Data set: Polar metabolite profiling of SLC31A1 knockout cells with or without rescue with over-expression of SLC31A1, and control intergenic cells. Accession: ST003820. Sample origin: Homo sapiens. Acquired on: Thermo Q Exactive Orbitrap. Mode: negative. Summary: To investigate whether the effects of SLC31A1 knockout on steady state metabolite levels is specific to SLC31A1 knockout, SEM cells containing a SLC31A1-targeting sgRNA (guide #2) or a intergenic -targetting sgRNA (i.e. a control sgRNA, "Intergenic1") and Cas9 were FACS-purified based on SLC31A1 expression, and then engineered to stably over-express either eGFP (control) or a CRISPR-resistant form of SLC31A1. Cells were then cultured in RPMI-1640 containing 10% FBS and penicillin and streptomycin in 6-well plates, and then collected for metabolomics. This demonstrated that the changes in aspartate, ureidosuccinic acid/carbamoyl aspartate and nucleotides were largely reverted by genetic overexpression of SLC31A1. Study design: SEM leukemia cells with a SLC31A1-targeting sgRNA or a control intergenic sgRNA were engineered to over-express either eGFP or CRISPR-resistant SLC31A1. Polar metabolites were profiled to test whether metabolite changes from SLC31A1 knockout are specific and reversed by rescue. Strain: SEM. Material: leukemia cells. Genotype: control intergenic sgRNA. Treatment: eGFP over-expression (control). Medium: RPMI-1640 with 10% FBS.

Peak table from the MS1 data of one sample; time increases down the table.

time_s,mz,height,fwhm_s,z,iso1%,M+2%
123,229.959,8.5e5,13,-,-,-
123,575.950,8.3e5,6,1,24,-
123,526.225,5.7e5,5,-,-,-
126,457.055,4.7e6,6,1,20,-
126,224.039,4.5e6,5,-,-,-
126,136.041,2.8e6,10,-,-,-
126,275.137,2.7e6,5,-,-,-
126,413.065,2.0e6,5,1,25,-
126,268.029,1.6e6,4,-,-,-
126,448.308,1.3e6,8,-,-,-
126,197.996,1.3e6,6,-,-,-
126,393.982,1.1e6,8,-,-,-
126,182.038,9.0e5,8,-,-,-
126,225.008,6.1e5,8,-,-,-
128,260.050,6.1e5,5,-,-,-
128,171.103,1.4e6,8,-,-,-
128,312.056,1.0e6,8,-,-,-
128,237.125,9.5e5,15,-,-,-
128,315.143,8.8e5,7,-,-,-
128,387.176,6.1e5,6,-,-,-
128,228.161,6.1e5,3,-,-,-
131,150.067,4.8e6,10,-,-,-
131,172.063,4.8e6,10,-,-,-
131,173.083,4.7e6,10,-,-,-
131,200.094,4.7e6,8,-,-,-
131,228.089,4.5e6,3,-,-,-
131,214.074,4.4e6,8,-,-,-
131,144.057,4.4e6,10,-,-,-
131,201.078,4.3e6,8,-,-,-
131,210.079,4.3e6,6,-,-,-
131,105.046,4.3e6,11,-,-,-
131,225.090,4.1e6,4,-,-,-
131,216.089,4.1e6,8,-,-,-
131,183.068,4.0e6,10,-,-,-
131,185.083,3.8e6,10,-,-,-
131,202.074,3.8e6,10,-,-,-
131,174.067,3.7e6,6,-,-,-
131,146.072,3.6e6,10,-,-,-
131,177.078,3.6e6,6,-,-,-
131,121.041,3.6e6,6,-,-,-
131,212.094,3.5e6,8,-,-,-
131,173.047,3.5e6,8,-,-,-
131,146.036,3.4e6,8,-,-,-
131,161.047,3.4e6,10,-,-,-
131,107.025,3.2e6,6,-,-,-
131,196.063,3.0e6,10,-,-,-
131,119.025,2.9e6,10,-,-,-
131,241.085,2.9e6,3,-,-,-
131,255.100,2.9e6,4,1,19,19
131,178.062,2.8e6,10,-,-,-
131,135.068,2.8e6,8,-,-,-
131,203.094,2.7e6,6,-,-,-
131,205.073,2.7e6,6,-,-,-
131,156.057,2.7e6,8,-,-,-
131,179.057,2.7e6,6,-,-,-
131,226.074,2.7e6,3,-,-,-
131,243.100,2.7e6,3,-,-,-
131,237.090,2.6e6,4,-,-,-
131,135.057,2.6e6,11,-,-,-
131,217.073,2.6e6,6,-,-,-
131,108.020,2.6e6,6,-,-,-
131,138.067,2.6e6,6,-,-,-
131,160.063,2.5e6,8,-,-,-
131,190.074,2.5e6,6,-,-,-
131,211.074,2.4e6,6,-,-,-
131,158.072,2.4e6,10,-,-,-
131,164.047,2.4e6,6,-,-,-
131,240.089,2.4e6,4,-,-,-
131,257.116,2.4e6,3,-,-,-
131,232.084,2.4e6,3,-,-,-
131,158.047,2.4e6,8,-,-,-
131,281.116,2.3e6,3,-,-,-
131,294.111,2.3e6,3,-,-,-
131,230.105,2.3e6,4,-,-,-
131,169.052,2.3e6,10,-,-,-
131,191.058,2.2e6,6,-,-,-
131,269.116,2.2e6,3,-,-,-
131,188.058,2.2e6,6,-,-,-
131,204.089,2.2e6,8,-,-,-
131,199.063,2.2e6,10,-,-,-
131,200.058,2.2e6,10,-,-,-
131,149.047,2.2e6,10,-,-,-
131,242.105,2.2e6,4,-,-,-
131,108.057,2.1e6,11,-,-,-
131,282.111,2.1e6,3,-,-,-
131,149.083,2.1e6,6,-,-,-
131,223.074,2.1e6,3,-,-,-
131,166.062,2.1e6,6,-,-,-
131,161.083,2.1e6,8,-,-,-
131,224.094,2.1e6,5,-,-,-
131,193.073,2.1e6,6,-,-,-
131,213.090,2.0e6,8,-,-,-
131,251.105,2.0e6,5,-,-,-
131,256.084,2.0e6,3,-,-,-
131,267.100,2.0e6,6,-,-,-
131,254.105,2.0e6,3,-,-,-
131,285.111,1.9e6,3,-,-,-
131,227.105,1.9e6,3,-,-,-
131,176.083,1.9e6,10,-,-,-
131,104.026,1.9e6,6,-,-,-
131,215.094,1.9e6,6,-,-,-
131,158.036,1.9e6,10,-,-,-
131,185.047,1.9e6,10,-,-,-
131,213.078,1.9e6,10,-,-,-
131,264.101,1.9e6,5,-,-,-
131,258.100,1.8e6,3,-,-,-
131,219.089,1.8e6,6,-,-,-
131,279.100,1.8e6,3,-,-,-
131,239.105,1.8e6,6,-,-,-
131,182.047,1.8e6,11,-,-,-
131,278.116,1.8e6,4,-,-,-
131,296.127,1.8e6,5,-,-,-
131,143.036,1.7e6,10,-,-,-
131,155.037,1.7e6,10,-,-,-
131,188.094,1.7e6,8,-,-,-
131,226.110,1.7e6,3,-,-,-
131,229.085,1.7e6,3,-,-,-
131,199.074,1.7e6,8,-,-,-
131,184.052,1.6e6,6,-,-,-
131,174.079,1.6e6,13,-,-,-
131,176.047,1.6e6,10,-,-,-
131,190.062,1.6e6,8,-,-,-
131,191.094,1.6e6,11,-,-,-
131,134.073,1.6e6,11,-,-,-
131,308.127,1.6e6,3,-,-,-
131,244.084,1.6e6,6,-,-,-
131,297.111,1.5e6,3,-,-,-
131,203.058,1.5e6,10,-,-,-
131,283.095,1.5e6,3,-,-,-
131,253.085,1.5e6,6,-,-,-
131,139.051,1.5e6,10,-,-,-
131,246.100,1.5e6,8,-,-,-
131,172.052,1.5e6,10,-,-,-
131,231.089,1.5e6,4,-,-,-
131,151.051,1.5e6,13,-,-,-
131,152.047,1.5e6,11,-,-,-
131,218.069,1.4e6,10,-,-,-
131,306.111,1.4e6,3,-,-,-
131,280.132,1.4e6,3,-,-,-
131,254.116,1.4e6,6,-,-,-
131,252.089,1.4e6,3,-,-,-
131,259.095,1.4e6,3,-,-,-
131,90.010,1.4e6,11,-,-,-
131,195.068,1.4e6,10,-,-,-
131,142.041,1.4e6,10,-,-,-
131,249.090,1.4e6,6,-,-,-
131,276.101,1.3e6,3,-,-,-
131,270.100,1.3e6,3,-,-,-
131,265.085,1.3e6,3,-,-,-
131,214.110,1.3e6,11,-,-,-
131,271.095,1.3e6,4,-,-,-
131,119.062,1.3e6,8,-,-,-
131,230.069,1.3e6,4,-,-,-
131,227.069,1.3e6,4,-,-,-
131,215.105,1.3e6,8,-,-,-
131,241.121,1.3e6,3,-,-,-
131,197.083,1.3e6,10,-,-,-
131,253.121,1.3e6,6,-,-,-
131,151.063,1.3e6,8,-,-,-
131,243.089,1.3e6,4,-,-,-
131,186.067,1.2e6,6,-,-,-
131,192.078,1.2e6,6,-,-,-
131,266.116,1.2e6,6,-,-,-
131,321.122,1.2e6,3,-,-,-
131,240.101,1.2e6,3,-,-,-
131,170.047,1.2e6,10,-,-,-
131,218.105,1.2e6,10,-,-,-
131,270.111,1.2e6,5,-,-,-
131,192.089,1.2e6,8,-,-,-
131,235.074,1.2e6,4,-,-,-
131,280.096,1.2e6,6,-,-,-
131,238.074,1.2e6,4,-,-,-
131,207.089,1.2e6,6,-,-,-
131,284.127,1.2e6,3,-,-,-
131,273.111,1.2e6,3,-,-,-
131,117.021,1.2e6,8,-,-,-
131,188.083,1.2e6,10,-,-,-
131,208.063,1.2e6,10,-,-,-
131,198.067,1.2e6,8,-,-,-
131,164.083,1.2e6,11,-,-,-
131,222.079,1.2e6,5,-,-,-
131,162.079,1.1e6,6,-,-,-
131,307.106,1.1e6,3,-,-,-
131,242.069,1.1e6,3,-,-,-
131,215.069,1.1e6,6,-,-,-
131,320.127,1.1e6,3,-,-,-
131,220.084,1.1e6,6,-,-,-
131,268.096,1.1e6,3,-,-,-
131,298.106,1.1e6,3,-,-,-
131,135.020,1.1e6,6,-,-,-
131,299.126,1.1e6,4,-,-,-
131,305.127,1.1e6,4,-,-,-
131,201.090,1.1e6,10,-,-,-
131,227.094,1.1e6,3,-,-,-
131,283.132,1.1e6,3,-,-,-
131,272.116,1.1e6,3,-,-,-
131,187.099,1.1e6,8,-,-,-
131,257.080,1.1e6,3,-,-,-
131,217.084,1.1e6,6,-,-,-
131,162.031,1.1e6,10,-,-,-
